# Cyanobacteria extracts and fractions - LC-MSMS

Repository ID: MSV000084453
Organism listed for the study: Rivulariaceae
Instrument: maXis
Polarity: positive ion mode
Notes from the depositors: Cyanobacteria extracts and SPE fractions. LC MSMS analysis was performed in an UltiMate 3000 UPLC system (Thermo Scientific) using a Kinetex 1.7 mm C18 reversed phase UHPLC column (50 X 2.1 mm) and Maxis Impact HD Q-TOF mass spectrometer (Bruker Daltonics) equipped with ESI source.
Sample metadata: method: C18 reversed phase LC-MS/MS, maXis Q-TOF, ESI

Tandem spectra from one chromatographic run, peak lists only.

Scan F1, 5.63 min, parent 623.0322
269.9250	3
289.9318	5
331.9430	8
351.9510	6
353.9485	4
373.9572	4
393.9628	16
413.9702	12
415.9658	9
455.9830	13
457.9812	5
475.9899	16
477.9856	29
540.0043	79
541.0056	10
558.0148	24
623.0314	100

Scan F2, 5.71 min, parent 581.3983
119.0598	59
121.0764	35
133.0771	35
143.0633	35
145.0783	41
151.0526	43
157.0785	48
165.0695	78
169.0802	39
171.0949	56
173.1125	36
183.0971	52
197.1140	37
203.1256	52
207.0999	36
207.1170	40
209.1149	41
221.1158	48
221.1364	59
489.3345	69
490.3361	38
581.3995	100

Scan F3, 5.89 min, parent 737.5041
200.9353	5
272.8872	4
330.9033	7
380.3017	8
408.8788	4
618.8728	6
644.0118	11
737.5074	100

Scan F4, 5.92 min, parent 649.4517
226.9350	2
453.9611	2
649.4508	100

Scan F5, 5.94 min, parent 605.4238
194.9229	4
262.9066	12
263.9117	4
294.8792	4
330.9050	5
540.0296	4
605.4234	100

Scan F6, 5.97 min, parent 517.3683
426.8173	4
517.3698	100

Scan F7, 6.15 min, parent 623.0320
125.9659	4
289.9310	6
291.9263	3
331.9442	9
351.9518	7
353.9461	5
393.9644	17
413.9708	11
415.9660	11
455.9820	16
457.9789	6
475.9900	19
477.9857	32
478.9864	4
540.0038	84
541.0067	10
558.0153	25
623.0320	100

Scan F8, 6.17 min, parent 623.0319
289.9315	5
331.9443	8
351.9495	7
353.9482	4
393.9637	17
413.9703	10
415.9656	11
455.9827	15
457.9776	5
475.9897	18
477.9840	29
540.0040	76
541.0068	8
558.0156	26
623.0315	100

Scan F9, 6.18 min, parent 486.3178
91.0239	8
105.0437	15
120.0554	8
189.0734	4
304.2545	5
329.1976	19
338.2331	5
356.2446	11
357.2506	8
358.2660	6
367.2441	5
384.2487	6
396.3208	10
397.3241	6
424.3137	39
425.3185	24
442.3273	100
443.3303	39
444.3318	4
468.3046	7
470.3172	6
486.3201	12

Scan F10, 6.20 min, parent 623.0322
287.9345	4
289.9304	5
331.9443	8
351.9521	6
353.9458	5
393.9632	14
413.9713	9
415.9659	9
455.9829	15
457.9806	5
475.9891	15
477.9858	31
540.0039	74
541.0051	9
558.0157	23
623.0321	100

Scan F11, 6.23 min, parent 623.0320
289.9318	6
290.9168	4
331.9435	8
351.9497	7
353.9466	4
373.9554	4
393.9637	16
395.9590	4
413.9709	10
415.9670	12
455.9830	16
457.9768	4
475.9900	20
477.9852	31
478.9823	4
540.0038	80
541.0046	10
558.0151	27
559.0209	4
623.0320	100

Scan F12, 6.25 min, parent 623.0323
269.9227	4
289.9307	6
290.9148	4
291.9267	4
331.9435	9
351.9508	8
353.9456	5
373.9547	4
393.9630	21
395.9597	4
413.9707	11
415.9664	12
455.9817	16
457.9790	5
475.9894	21
477.9850	32
478.9849	4
540.0040	87
541.0077	9
558.0166	29
623.0319	100

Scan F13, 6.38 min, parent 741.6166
220.9177	7
262.9082	9
355.1756	6
365.3110	6
380.3098	25
381.3127	16
400.8499	6
410.8772	6
427.2051	7
439.3764	13
741.6163	100

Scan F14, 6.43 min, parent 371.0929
73.0124	6
124.0615	7
149.0198	8
157.0785	7
165.0522	5
169.0153	8
225.0222	8
248.8729	6
250.9578	6
266.9878	43
267.9878	11
268.9653	28
281.0373	12
283.0190	16
284.0154	6
284.9969	100
285.9987	19
286.9945	14
287.9947	6
299.0479	29
339.0298	6
355.0593	9

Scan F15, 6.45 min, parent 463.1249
73.0147	4
149.0215	9
167.0341	9
207.0146	23
223.0465	59
224.0476	14
225.0258	87
226.0276	19
227.0253	10
265.0046	5
266.9856	7
267.9832	4
281.0373	34
282.0390	9
283.0188	15
285.0000	14
286.0012	4
297.0711	5
299.0503	100
300.0510	31
301.0491	15
355.0614	8

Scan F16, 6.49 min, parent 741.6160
116.0450	9
149.0214	5
262.9106	7
299.0506	6
380.3075	46
426.8386	5
434.8050	5
439.3836	10
440.3892	8
741.6152	100

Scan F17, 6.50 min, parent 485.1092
200.9381	5
485.1092	100

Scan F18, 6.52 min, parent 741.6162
116.0477	9
158.9413	6
200.9332	6
226.9340	7
380.3092	31
381.3075	12
439.3894	8
615.4346	4
739.6094	5
741.6160	100

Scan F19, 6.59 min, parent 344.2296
97.0724	20
98.9480	9
100.9651	7
158.9794	6
200.9877	7
218.9971	8
250.1896	9
254.1928	7
257.2009	17
258.2000	8
263.1984	69
269.1435	6
272.2036	24
272.7037	7
281.1681	8
281.2106	14
295.1827	8
309.1981	6
322.2187	7
323.2168	9
337.2391	9
344.2304	100

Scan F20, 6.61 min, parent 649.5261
81.0394	9
83.0554	9
95.0570	22
97.0727	17
109.0742	24
111.0900	16
121.0744	4
123.0920	12
125.1068	9
135.0927	6
137.1091	12
139.1236	4
149.1082	4
151.1263	6
165.1421	7
415.4226	51
416.4255	17
433.4349	100
434.4382	33
435.4422	5
451.4455	10
487.4648	4

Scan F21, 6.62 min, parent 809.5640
344.7335	1
353.2632	1
437.2164	1
631.4197	1
671.5070	3
672.5143	1
673.5148	1
807.6182	1
809.5646	100

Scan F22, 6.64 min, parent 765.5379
631.4179	1
675.3877	1
765.5378	100

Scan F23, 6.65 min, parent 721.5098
721.5101	100

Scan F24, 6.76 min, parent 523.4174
85.0716	17
87.0143	4
89.0304	100
90.0323	4
113.1046	4
117.0638	7
127.1237	6
133.0614	96
134.0661	4
141.1406	7
151.0758	5
177.0924	30
197.2073	11
221.1210	5
239.1365	5
283.1635	12
285.2668	9
327.1887	7
457.3441	4
479.3420	5
479.3860	17
480.3955	9

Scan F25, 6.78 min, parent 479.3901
71.0538	9
85.0715	25
89.0302	100
90.0324	4
97.0734	7
133.0613	83
134.0653	8
151.0723	6
177.0923	21
189.0718	4
195.1048	8
239.1326	8
259.1611	12
283.1639	5
285.2638	6
301.2792	4
384.3212	4
425.3398	10
435.3594	10
443.3444	23
444.3513	14
477.3330	5

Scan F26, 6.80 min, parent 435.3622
71.0539	12
73.0334	2
83.0547	3
85.0718	20
87.0141	5
89.0303	100
90.0342	9
97.0724	5
99.0891	3
107.0431	3
117.0642	2
133.0617	84
134.0649	3
151.0730	8
155.1564	2
177.0926	15
195.1050	7
237.1434	6
239.1333	11
369.2903	14
391.3378	4

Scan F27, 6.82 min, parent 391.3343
71.0536	10
85.0717	21
89.0304	100
97.0732	5
107.0445	2
133.0612	50
134.0657	2
151.0757	9
177.0924	6
195.1053	16
325.2599	3

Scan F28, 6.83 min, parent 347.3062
71.0533	11
85.0722	17
87.0168	2
89.0303	100
90.0346	2
105.0406	3
107.0529	2
133.0621	23
151.0736	20
207.0373	3
211.1252	3
325.1957	2

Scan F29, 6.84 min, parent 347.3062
71.0541	21
81.0410	5
83.0544	5
85.0712	17
89.0305	100
90.0358	4
105.0419	6
107.0432	12
131.0563	5
133.0616	11
144.9962	4
145.0786	4
151.0747	20
207.0372	4
215.1651	5
276.2266	4
307.1871	4

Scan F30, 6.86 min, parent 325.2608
72.0484	1
81.0396	1
85.9921	1
93.0405	1
95.0574	2
105.0436	1
109.0749	2
119.0603	1
121.0742	1
123.0931	1
130.9767	1
142.0634	12
143.0662	1
161.1105	1
189.1472	1
242.0818	1
249.2389	1
251.1876	1
252.1900	1
282.3065	1
283.3072	1
325.2607	100

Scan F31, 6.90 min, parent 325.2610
71.0539	4
85.9957	3
97.0736	4
105.0431	4
107.0553	6
119.0588	3
123.0977	3
134.9742	4
135.0970	3
142.9801	5
149.1123	6
170.9535	3
195.0503	5
203.0027	3
252.1560	3
278.2543	5
307.1824	8
310.2921	9
311.2798	11
325.2603	100

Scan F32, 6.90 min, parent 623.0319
289.9288	5
290.9134	4
331.9443	11
351.9511	5
393.9642	14
413.9711	12
415.9659	10
455.9826	15
457.9796	4
475.9897	18
477.9857	29
540.0038	82
541.0071	8
558.0140	29
559.0187	4
623.0306	100

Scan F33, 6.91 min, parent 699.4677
167.1216	1
259.1766	1
313.2644	1
421.2384	1
443.2200	15
444.2238	3
445.2241	1
497.3057	7
498.3083	2
699.4672	100

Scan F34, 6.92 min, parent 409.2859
95.0567	2
105.0428	3
119.0599	3
125.0320	2
135.0959	2
145.0769	2
161.1115	3
169.0806	2
191.0883	4
215.1251	3
307.1787	4
309.2231	3
325.1929	4
337.1938	4
343.2076	4
371.2464	2
391.3274	2
393.3487	2
394.3029	2
407.2312	4
407.2760	4
409.2842	100

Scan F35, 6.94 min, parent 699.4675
149.1098	1
167.1221	1
259.1766	1
313.2636	1
421.2372	1
443.2204	18
444.2239	4
445.2258	1
497.3051	8
498.3098	2
699.4673	100

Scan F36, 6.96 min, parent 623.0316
289.9301	5
331.9438	6
351.9520	6
393.9633	15
413.9705	10
415.9686	9
455.9829	13
457.9775	4
475.9882	13
477.9846	28
478.9821	4
535.2320	5
540.0039	77
541.0059	8
558.0161	22
559.0213	4
623.0318	100

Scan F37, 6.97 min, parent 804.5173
89.0304	2
133.0620	3
144.0531	1
166.0681	1
177.0917	1
188.0824	1
210.0990	1
283.2499	3
409.2871	2
410.2886	1
485.3547	2
738.4709	1
738.9749	1
739.4751	1
760.4910	1
760.9899	1
761.4989	1
801.5287	1
802.0339	2
802.5548	2
802.6179	1
804.5173	100

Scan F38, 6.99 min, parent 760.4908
89.0304	1
133.0618	1
144.0541	1
166.0696	1
177.0918	1
188.0839	1
377.2065	1
431.2692	1
758.0109	1
758.5124	1
760.4907	100

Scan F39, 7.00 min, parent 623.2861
393.9634	3
474.2370	8
475.2422	3
475.9881	3
477.9850	5
485.2295	5
515.2412	7
516.2452	3
531.2371	30
532.2399	12
540.0031	13
547.2324	6
549.2479	25
550.2513	10
558.0139	4
559.2326	25
560.2358	11
591.2592	50
592.2625	22
593.2664	4
621.2695	8
623.2863	100

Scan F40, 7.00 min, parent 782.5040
463.2974	3
716.4666	6
716.9688	4
717.4637	2
738.4778	7
738.9803	5
739.4826	3
779.5525	99
780.5567	59
782.5036	100

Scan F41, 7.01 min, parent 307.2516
67.0218	13
79.0231	8
81.0394	56
83.0540	8
91.0247	7
93.0412	13
95.0570	100
96.0588	7
105.0430	9
107.0585	15
109.0737	35
119.0597	9
121.0759	10
123.0910	16
131.0607	12
133.0770	10
135.0927	15
145.0791	8
147.0951	8
149.1085	7
173.1114	10
307.2511	7

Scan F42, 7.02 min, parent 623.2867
474.2367	11
475.2396	4
477.9848	6
485.2302	7
515.2412	9
516.2447	4
521.2526	4
531.2368	33
532.2402	13
540.0040	16
547.2325	23
548.2365	9
549.2476	31
550.2513	12
558.0141	5
559.2325	29
560.2371	11
591.2595	53
592.2632	23
593.2650	4
621.2701	27
623.2867	100

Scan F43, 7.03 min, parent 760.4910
89.0314	2
133.0610	2
144.0544	1
166.0694	2
177.0907	3
363.2191	1
460.2709	1
694.4495	14
694.9508	10
695.4538	4
695.9592	1
716.4631	13
716.9642	7
717.4642	4
724.4509	3
724.9570	2
727.4496	1
727.9561	1
757.5126	2
758.0085	1
758.5168	2
760.4904	100

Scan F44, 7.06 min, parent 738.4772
89.0307	1
133.0603	1
144.0550	1
166.0692	1
177.0927	2
313.2634	1
380.3096	2
672.4373	11
672.9395	7
673.4387	3
694.4514	7
694.9520	4
695.4505	2
695.9598	1
702.4343	2
702.9417	1
705.4482	1
705.9439	1
735.4709	1
735.5255	2
736.5273	3
738.4774	100

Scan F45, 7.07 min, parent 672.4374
89.0307	1
133.0620	2
166.0690	1
177.0925	1
672.4362	100

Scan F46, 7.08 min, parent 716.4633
89.0298	1
133.0612	2
144.0527	1
166.0695	1
177.0910	1
210.1011	1
517.2230	1
535.2300	1
547.3598	1
622.2433	1
650.4238	1
672.4343	2
672.9409	1
673.4417	1
713.2303	1
713.4741	1
713.5227	3
714.2344	1
714.5203	2
716.4645	100

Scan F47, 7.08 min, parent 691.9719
89.0308	45
133.0615	100
144.0542	48
166.0700	39
177.0928	74
188.0844	35
210.1000	16
221.1224	18
232.1141	16
333.1782	22
377.2054	32
421.2346	18
689.2311	18
689.2917	13
689.4705	20
690.1014	12
690.4316	18
691.9689	35

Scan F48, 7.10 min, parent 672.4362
89.0299	1
133.0612	1
144.0544	1
166.0682	1
177.0926	1
499.2430	1
515.2379	1
521.2510	1
543.2362	1
631.2889	1
669.2972	1
669.4392	1
670.2946	1
670.4457	1
672.4360	100

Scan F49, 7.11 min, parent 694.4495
89.0311	1
133.0609	2
144.0539	1
177.0917	1
188.0837	1
210.1015	1
221.1176	1
345.2032	1
377.2135	1
593.2095	1
653.2715	1
691.2346	1
691.2991	1
691.4548	1
691.4919	1
692.2366	1
692.2831	1
692.4606	1
694.4494	100

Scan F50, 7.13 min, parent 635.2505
465.2243	6
498.2013	7
499.2094	28
500.2162	35
501.2215	13
502.2269	6
503.2413	12
504.2472	18
505.2508	6
546.2238	15
547.2300	9
548.2402	100
549.2440	44
550.2482	10
551.2620	10
563.2292	6
565.2433	41
566.2467	6
580.2670	9
607.2565	6
633.2360	8
635.2505	70

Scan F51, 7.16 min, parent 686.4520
85.0712	1
89.0302	1
133.0617	1
177.0924	1
683.3082	1
683.4400	1
684.3148	1
686.4518	100

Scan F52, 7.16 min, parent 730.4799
133.0622	1
141.1402	1
257.2298	1
415.1813	1
664.4411	1
664.9349	1
694.4490	2
694.9485	2
695.4524	1
711.4287	1
727.3557	1
727.4988	2
727.9881	1
728.4767	1
728.5095	1
730.4791	100

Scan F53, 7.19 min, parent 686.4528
133.0611	1
257.2330	1
357.2008	1
371.2169	1
596.2972	1
683.3068	1
683.4272	2
684.3140	1
684.4302	1
684.4609	1
686.4518	100

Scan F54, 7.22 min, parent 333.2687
79.0240	30
81.0395	39
91.0254	29
93.0414	81
95.0569	40
105.0419	38
107.0583	61
109.0750	25
119.0588	29
121.0758	100
129.0455	12
131.0615	19
133.0759	29
135.0925	63
145.0785	17
147.0943	22
149.1106	27
163.1273	12
185.1149	12
191.1615	16
249.1707	15
333.2686	29

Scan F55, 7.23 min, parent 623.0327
287.9339	4
289.9320	4
331.9420	9
351.9510	8
353.9456	4
373.9572	4
393.9629	20
413.9714	11
415.9655	10
455.9820	16
457.9799	4
475.9894	19
477.9853	31
478.9836	4
540.0042	86
541.0062	9
558.0154	26
620.4092	4
620.9110	4
621.3995	6
623.0318	100

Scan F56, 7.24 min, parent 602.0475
85.0715	2
89.0315	2
133.0592	2
133.0760	3
147.0946	2
165.0725	1
207.1191	2
211.1320	1
221.1313	1
252.2229	2
261.1464	1
304.2512	3
316.2478	3
334.2635	2
538.4598	4
567.4781	2
568.4920	3
585.4981	3
589.3290	1
599.3895	4
600.3914	5
602.0463	100

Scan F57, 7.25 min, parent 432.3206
79.0235	7
91.0247	11
93.0402	6
95.0563	4
105.0425	100
106.0468	7
107.0588	7
117.0431	8
119.0598	9
121.0744	4
122.0716	14
129.0446	5
131.0614	16
133.0765	9
143.0628	5
145.0778	12
147.0935	6
148.0527	7
159.0943	7
161.1100	7
171.0963	5
190.1045	7

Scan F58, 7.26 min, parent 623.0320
289.9314	5
331.9435	8
351.9514	6
393.9622	17
413.9703	9
415.9680	7
455.9820	13
457.9802	5
475.9901	16
477.9857	27
478.9901	4
540.0038	77
541.0091	8
558.0159	25
621.3933	3
623.0317	100

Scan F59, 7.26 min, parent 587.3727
105.0425	5
131.0609	7
135.0922	4
139.0865	3
147.0585	3
157.0822	4
159.0941	3
161.1096	4
171.0995	4
172.0947	4
187.1287	3
203.1263	3
205.1434	3
289.1663	3
315.1836	3
335.2106	9
341.1987	8
558.0122	3
584.4016	15
585.4050	52
585.7264	4
587.3710	100

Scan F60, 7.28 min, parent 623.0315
287.9343	4
289.9312	6
290.9146	4
291.9265	4
329.9459	4
331.9432	12
333.9405	4
351.9516	10
393.9634	22
395.9606	4
413.9707	12
415.9655	12
455.9830	20
457.9775	7
475.9899	24
477.9850	33
540.0040	94
541.0052	11
558.0147	31
621.3978	4
623.0319	100
